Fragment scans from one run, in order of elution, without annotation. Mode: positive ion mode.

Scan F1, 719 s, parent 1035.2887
	109.1037[5]
	133.0886[13]
	175.1541[6]
	177.1137[6]
	179.1446[5]
	195.1262[6]
	239.1541[5]
	245.2297[8]
	263.2421[6]
	283.1836[5]
	307.2708[100]
	308.2728[22]
	309.2817[6]
	921.5349[10]
	1031.7402[13]
	1032.2399[12]
	1032.7437[17]
	1033.2570[14]
	1033.7626[14]

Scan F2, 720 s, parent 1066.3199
	89.0629[9]
	97.1034[3]
	121.1025[4]
	133.0896[9]
	144.0795[6]
	155.1068[4]
	163.1513[4]
	166.0941[8]
	177.1155[5]
	188.1085[7]
	207.1776[4]
	210.1212[5]
	221.1409[4]
	245.2329[11]
	254.1474[4]
	263.2414[19]
	281.2537[4]
	307.2700[100]
	308.2733[24]
	309.2834[7]
	319.2264[3]
	351.2969[5]
	636.4232[10]
	636.9263[5]
	647.4232[3]
	647.9119[6]
	701.4113[4]
	787.5182[4]
	833.4816[6]
	877.5163[4]
	965.5723[17]
	966.5675[9]
	1063.7394[4]
	1064.0789[5]
	1064.4172[6]
	1064.7682[6]

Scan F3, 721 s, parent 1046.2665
	97.1030[1]
	133.0897[3]
	144.0806[2]
	149.1364[2]
	161.1373[2]
	166.0934[4]
	177.1182[2]
	179.1846[2]
	188.1066[2]
	210.1208[2]
	245.2306[4]
	263.2400[6]
	264.2423[1]
	281.2494[2]
	307.2692[42]
	308.2744[9]
	309.2843[3]
	614.4030[4]
	614.9066[5]
	615.4090[2]
	625.3950[3]
	625.8922[3]
	626.4104[1]
	657.3763[2]
	701.4108[2]
	745.4400[2]
	765.5253[2]
	766.0313[1]
	789.4668[1]
	906.6371[1]
	921.5422[11]
	922.5433[5]
	965.5682[2]
	1043.7861[2]
	1044.2933[2]
	1046.2667[100]

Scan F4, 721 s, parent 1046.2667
	89.0639[1]
	133.0893[3]
	144.0813[2]
	166.0930[2]
	177.1151[2]
	188.1065[2]
	210.1238[2]
	211.1780[1]
	245.2329[3]
	254.1503[1]
	263.2434[6]
	281.2533[2]
	307.2684[42]
	308.2726[9]
	309.2843[2]
	363.2522[1]
	583.4800[2]
	614.4072[5]
	614.9098[2]
	615.4046[1]
	625.3971[3]
	625.8973[1]
	745.4400[2]
	765.5261[2]
	766.0215[1]
	789.4602[2]
	905.6437[2]
	906.1406[2]
	921.5399[10]
	922.5458[5]
	923.5505[2]
	965.5694[2]
	1043.7065[2]
	1043.7985[2]
	1044.2944[1]
	1046.2678[100]

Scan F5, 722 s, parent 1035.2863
	89.0624[6]
	109.1045[8]
	133.0897[17]
	139.1487[5]
	144.0794[5]
	149.1383[5]
	163.1544[6]
	177.1135[6]
	195.1280[5]
	245.2304[12]
	263.2394[13]
	264.2433[5]
	307.2694[100]
	308.2759[24]
	309.2824[7]
	916.5823[5]
	921.5446[9]
	922.5572[6]
	1031.7471[14]
	1032.2488[19]
	1032.7548[14]
	1033.2456[11]
	1033.7633[18]

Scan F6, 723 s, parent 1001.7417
	89.0608[7]
	95.0891[4]
	133.0889[10]
	166.0930[6]
	177.1161[8]
	195.1232[6]
	245.2311[11]
	263.2432[6]
	281.2525[4]
	283.1840[4]
	307.2681[100]
	308.2726[21]
	309.2805[8]
	327.2152[4]
	570.3778[9]
	570.8856[6]
	581.3613[6]
	583.4802[5]
	721.5155[4]
	833.4879[13]
	834.4980[11]
	861.6068[7]
	862.1124[5]
	865.6687[4]
	877.5101[5]
	879.5120[4]
	1001.7399[90]

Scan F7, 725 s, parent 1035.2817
	133.0894[14]
	149.1331[4]
	177.1176[6]
	245.2343[11]
	263.2400[9]
	264.2421[4]
	283.1816[5]
	289.2593[4]
	307.2705[100]
	308.2753[18]
	309.2794[10]
	745.4378[4]
	916.5843[5]
	921.5441[15]
	922.5444[8]
	1031.7461[16]
	1032.2391[19]
	1032.7469[20]
	1033.2383[7]
	1033.7664[15]
	1035.2792[7]

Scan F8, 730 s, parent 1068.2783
	133.0887[6]
	144.0812[4]
	165.1681[4]
	177.1139[6]
	188.1064[8]
	245.2300[9]
	263.2409[15]
	307.2683[54]
	308.2736[16]
	309.2794[6]
	351.2961[5]
	787.5170[5]
	835.4952[4]
	965.5696[7]
	966.5580[5]
	1064.0854[5]
	1064.7605[4]
	1065.0936[4]
	1066.3035[4]
	1068.2795[100]

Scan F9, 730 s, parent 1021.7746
	89.0638[4]
	121.1014[4]
	131.0749[4]
	133.0885[11]
	144.0808[6]
	166.0938[5]
	188.1110[4]
	193.1614[4]
	207.1738[4]
	232.1279[4]
	245.2275[12]
	246.2348[5]
	263.2440[20]
	281.2577[5]
	307.2684[100]
	308.2722[25]
	561.5018[4]
	583.4766[7]
	592.3910[16]
	592.8915[6]
	603.3862[10]
	603.8815[7]
	613.3533[4]
	657.3719[5]
	743.5040[11]
	744.0144[4]
	744.5121[4]
	877.5168[28]
	878.5172[13]
	883.6213[5]
	884.1219[4]
	884.6263[5]
	921.5506[7]
	922.5553[4]
	1019.7252[4]
	1020.0513[5]

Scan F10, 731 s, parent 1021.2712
	95.0906[5]
	133.0903[18]
	144.0788[10]
	166.0951[6]
	167.1465[4]
	177.1179[8]
	179.1465[5]
	188.1052[6]
	210.1207[4]
	221.1477[3]
	245.2321[5]
	263.2423[13]
	264.2471[6]
	281.2511[4]
	307.2690[100]
	308.2733[18]
	309.2831[5]
	341.2397[4]
	583.4893[3]
	592.3878[7]
	592.8909[9]
	603.3838[9]
	603.8868[5]
	657.3852[4]
	701.4109[7]
	743.4993[7]
	744.0094[5]
	877.5174[20]
	878.5165[12]
	879.5129[5]
	883.6341[7]
	884.1306[5]
	884.6270[3]
	921.5372[4]
	1007.6818[3]
	1019.7217[4]

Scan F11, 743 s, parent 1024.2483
	89.0623[5]
	133.0885[5]
	175.1529[3]
	188.1023[4]
	245.2301[7]
	263.2385[4]
	307.2679[40]
	308.2753[8]
	309.2868[6]
	592.3892[4]
	592.8931[3]
	603.3798[5]
	604.3828[4]
	701.3962[3]
	743.4944[5]
	877.5078[10]
	878.5236[3]
	1020.7210[3]
	1024.2472[100]

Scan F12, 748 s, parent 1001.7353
	133.0892[7]
	232.1299[5]
	245.2342[5]
	263.2413[15]
	307.2686[50]
	308.2679[8]
	570.3669[6]
	581.8702[5]
	721.9938[5]
	833.5003[9]
	834.4827[8]
	862.1245[7]
	1001.7299[100]

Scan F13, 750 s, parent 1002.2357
	245.2254[7]
	263.2378[7]
	307.2672[33]
	308.2684[7]
	363.2485[4]
	570.8670[4]
	581.3676[4]
	581.8737[5]
	721.9918[6]
	833.4919[17]
	834.4819[4]
	862.1236[5]
	877.5167[4]
	1002.2321[100]

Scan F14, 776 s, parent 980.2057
	144.0776[8]
	245.2275[4]
	263.2382[8]
	307.2648[45]
	308.2692[14]
	559.3455[7]
	584.4799[4]
	657.3779[5]
	699.9628[4]
	789.4481[11]
	790.4490[7]
	839.5969[4]
	980.2092[100]

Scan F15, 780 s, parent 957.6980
	95.0854[5]
	245.2282[6]
	263.2376[9]
	264.2391[6]
	307.2626[58]
	308.2683[17]
	526.3465[7]
	537.3414[8]
	745.4203[25]
	746.4133[6]
	746.4363[7]
	789.4438[8]
	957.6921[100]

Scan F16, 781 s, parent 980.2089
	95.0853[2]
	144.0776[2]
	149.1349[2]
	165.1303[2]
	166.0914[4]
	177.1113[3]
	188.1034[2]
	210.1147[2]
	232.1294[2]
	245.2265[6]
	263.2350[7]
	289.2527[2]
	307.2627[41]
	308.2657[10]
	309.2775[2]
	548.3580[6]
	548.8536[3]
	559.3454[5]
	559.8564[2]
	560.3514[3]
	583.4703[4]
	613.3391[2]
	699.4677[4]
	699.9688[4]
	700.4656[2]
	789.4402[15]
	790.4532[6]
	833.4773[6]
	839.5966[4]
	840.0882[3]
	840.5793[2]
	976.0166[2]
	976.3511[2]
	976.6750[3]
	977.0175[3]
	980.2104[100]

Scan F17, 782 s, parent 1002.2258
	89.0600[3]
	97.1007[2]
	133.0869[5]
	144.0790[4]
	151.1120[2]
	165.1293[4]
	166.0923[6]
	177.1140[5]
	188.1048[3]
	195.1279[3]
	245.2266[13]
	254.1430[4]
	263.2370[13]
	281.2444[3]
	307.2003[2]
	307.2629[63]
	308.2664[16]
	309.2705[6]
	570.3191[2]
	570.3749[3]
	570.8687[5]
	581.8621[2]
	657.3593[2]
	721.4788[6]
	745.4205[3]
	831.5706[2]
	833.4758[20]
	834.4682[6]
	835.4929[2]
	861.5897[4]
	862.0999[3]
	877.4935[4]
	878.5023[3]
	999.3624[4]
	999.7286[3]
	1002.2217[100]

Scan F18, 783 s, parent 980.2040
	81.0701[1]
	109.1009[1]
	133.0859[4]
	144.0781[2]
	166.0902[2]
	177.1130[2]
	188.1059[3]
	210.1163[2]
	245.2259[5]
	254.1435[2]
	263.2366[12]
	264.2428[2]
	281.2486[2]
	307.2642[41]
	308.2658[10]
	309.2701[2]
	548.3514[5]
	548.8488[2]
	549.3613[2]
	559.3415[4]
	559.8514[2]
	583.4680[2]
	584.4783[2]
	699.4664[2]
	699.9641[3]
	789.4456[16]
	790.4440[8]
	791.4498[2]
	833.4716[5]
	834.4743[3]
	839.5858[2]
	840.0878[3]
	976.0104[2]
	976.3459[3]
	976.6732[3]
	980.2059[100]

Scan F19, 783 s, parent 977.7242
	89.0607[4]
	109.1020[3]
	133.0872[13]
	135.1178[3]
	163.1473[3]
	166.0869[4]
	177.1139[7]
	179.1410[3]
	179.1793[3]
	225.1864[3]
	245.2284[13]
	263.2375[26]
	264.2387[4]
	281.2471[4]
	307.2630[100]
	308.2675[29]
	309.2738[6]
	363.2462[3]
	548.3563[10]
	548.8563[6]
	559.3480[10]
	559.8483[6]
	583.4738[6]
	613.3389[4]
	657.3674[6]
	699.4606[6]
	699.9764[4]
	789.4445[40]
	790.4470[13]
	791.4515[4]
	833.4655[12]
	839.5939[7]
	840.0864[8]
	840.5977[4]
	975.6737[10]
	976.0087[25]

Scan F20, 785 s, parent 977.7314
	89.0605[3]
	109.1004[3]
	133.0862[7]
	149.1315[3]
	166.0916[3]
	175.1473[3]
	177.1120[3]
	179.1449[3]
	188.1031[4]
	210.1174[4]
	245.2273[11]
	254.1418[3]
	263.2378[20]
	264.2430[4]
	281.2500[4]
	307.2633[100]
	308.2664[21]
	309.2725[5]
	417.2394[3]
	548.3538[14]
	548.8562[7]
	559.3456[9]
	559.8450[4]
	583.4688[6]
	657.3674[4]
	699.4658[6]
	699.9654[7]
	789.4468[45]
	790.4490[17]
	791.4602[4]
	833.4774[9]
	834.4810[5]
	839.5795[5]
	840.0881[7]
	975.6740[13]
	976.0117[21]

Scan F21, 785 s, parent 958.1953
	95.0861[2]
	123.1163[2]
	133.0867[4]
	163.1474[2]
	165.0912[2]
	166.0891[2]
	188.1015[2]
	193.1562[2]
	245.2263[6]
	246.2281[2]
	263.2378[12]
	264.2399[2]
	281.2483[2]
	307.2634[47]
	308.2653[13]
	309.2732[2]
	443.3872[2]
	516.4424[3]
	526.3398[4]
	526.8442[3]
	527.3446[2]
	537.3301[4]
	569.3198[2]
	583.4687[2]
	584.4756[2]
	613.3441[3]
	677.4562[3]
	677.9553[3]
	745.4186[19]
	746.4238[7]
	747.4284[3]
	789.4459[6]
	790.4484[3]
	817.5759[4]
	818.0742[4]
	958.1932[100]

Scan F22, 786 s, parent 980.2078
	133.0869[4]
	144.0765[2]
	166.0906[2]
	177.1136[2]
	188.1051[2]
	210.1170[2]
	245.2264[6]
	263.2376[9]
	264.2398[2]
	281.2494[2]
	307.2636[43]
	308.2669[9]
	309.2754[2]
	548.3557[4]
	548.8577[3]
	549.3590[1]
	559.3456[5]
	559.8456[2]
	583.4693[2]
	613.3398[2]
	657.3686[2]
	699.4647[5]
	699.9669[3]
	789.4468[19]
	790.4474[8]
	791.4502[2]
	833.4710[6]
	834.4733[2]
	839.5863[3]
	840.0858[2]
	840.5894[1]
	976.0119[2]
	976.3486[6]
	976.6797[5]
	977.0091[3]
	980.2076[100]

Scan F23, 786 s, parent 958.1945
	123.1187[2]
	133.0867[5]
	144.0780[2]
	149.1328[2]
	165.0917[2]
	166.0907[2]
	177.1122[3]
	191.1387[2]
	245.2263[8]
	246.2309[2]
	263.2379[13]
	264.2403[2]
	281.2502[2]
	307.2635[52]
	308.2662[12]
	309.2748[2]
	443.3882[4]
	516.4413[7]
	517.4418[3]
	526.3433[3]
	526.8438[2]
	537.3330[3]
	537.8394[2]
	583.4686[3]
	584.4764[2]
	677.4598[4]
	677.9545[3]
	745.4203[22]
	746.4242[8]
	747.4272[2]
	789.4422[8]
	790.4523[3]
	817.5690[4]
	818.0746[3]
	818.5786[2]
	958.1951[100]

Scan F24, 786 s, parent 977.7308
	89.0614[3]
	109.1021[2]
	133.0864[9]
	144.0771[3]
	166.0896[4]
	177.1122[5]
	179.1436[3]
	188.1042[4]
	245.2270[12]
	246.2308[3]
	263.2366[18]
	264.2417[4]
	281.2479[3]
	307.2635[100]
	308.2676[22]
	309.2738[5]
	351.2883[3]
	548.3558[9]
	548.8588[7]
	549.3575[3]
	559.3484[9]
	559.8451[4]
	583.4686[4]
	613.3416[3]
	657.3676[4]
	699.4656[5]
	699.9664[4]
	789.4470[36]
	790.4488[13]
	791.4548[3]
	833.4714[8]
	834.4802[3]
	839.5858[5]
	840.0867[5]
	975.6769[12]
	976.0086[25]

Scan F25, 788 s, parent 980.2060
	89.0607[2]
	111.1167[1]
	133.0860[3]
	144.0776[3]
	166.0923[3]
	177.1126[1]
	188.1046[2]
	245.2256[5]
	263.2366[8]
	264.2401[2]
	281.2483[1]
	307.2634[41]
	308.2664[10]
	309.2726[3]
	548.3539[4]
	548.8580[3]
	559.3430[4]
	559.8488[3]
	583.4695[3]
	613.3401[2]
	699.4648[3]
	699.9692[3]
	789.4450[19]
	790.4483[7]
	791.4525[2]
	833.4714[5]
	834.4792[2]
	839.5870[2]
	840.0871[3]
	840.5844[2]
	976.0103[5]
	976.3426[9]
	976.6752[9]
	977.0121[4]
	977.3444[2]
	980.2064[100]

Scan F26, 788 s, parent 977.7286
	95.0863[4]
	109.1022[3]
	111.1169[3]
	133.0860[12]
	137.1316[3]
	144.0775[4]
	166.0891[5]
	177.1137[6]
	188.1032[3]
	245.2251[13]
	263.2377[21]
	264.2406[6]
	307.2637[100]
	308.2667[28]
	309.2716[5]
	365.1040[3]
	548.3559[9]
	548.8580[6]
	559.3430[9]
	559.8499[6]
	583.4695[6]
	613.3383[3]
	657.3659[4]
	699.4655[8]
	699.9701[7]
	700.4648[3]
	789.4453[36]
	790.4503[13]
	833.4771[9]
	839.5823[4]
	840.0887[6]
	840.5883[3]
	865.6417[4]
	975.6756[26]
	976.0145[46]
	976.1414[3]

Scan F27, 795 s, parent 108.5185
	57.9388[74]
	87.0048[30]
	88.0049[45]
	90.9473[46]
	96.0116[21]
	97.0105[82]
	99.9487[100]
	101.9485[33]
	102.9578[36]
	106.0156[51]

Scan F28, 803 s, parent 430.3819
	136.0891[6]
	137.0936[3]
	164.0835[28]
	165.0909[100]
	166.0941[9]
	307.2710[4]
	430.3829[25]

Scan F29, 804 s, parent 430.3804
	136.0875[6]
	164.0832[17]
	165.0913[100]
	166.0958[11]
	205.1217[6]
	307.2581[3]
	430.3792[17]

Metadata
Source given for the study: food metagenome
Instrument: maXis
Method: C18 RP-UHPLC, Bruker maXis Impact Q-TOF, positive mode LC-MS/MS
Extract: ethanol
Material: food and beverage
Dataset: Global Foodomics dataset 3500
Repository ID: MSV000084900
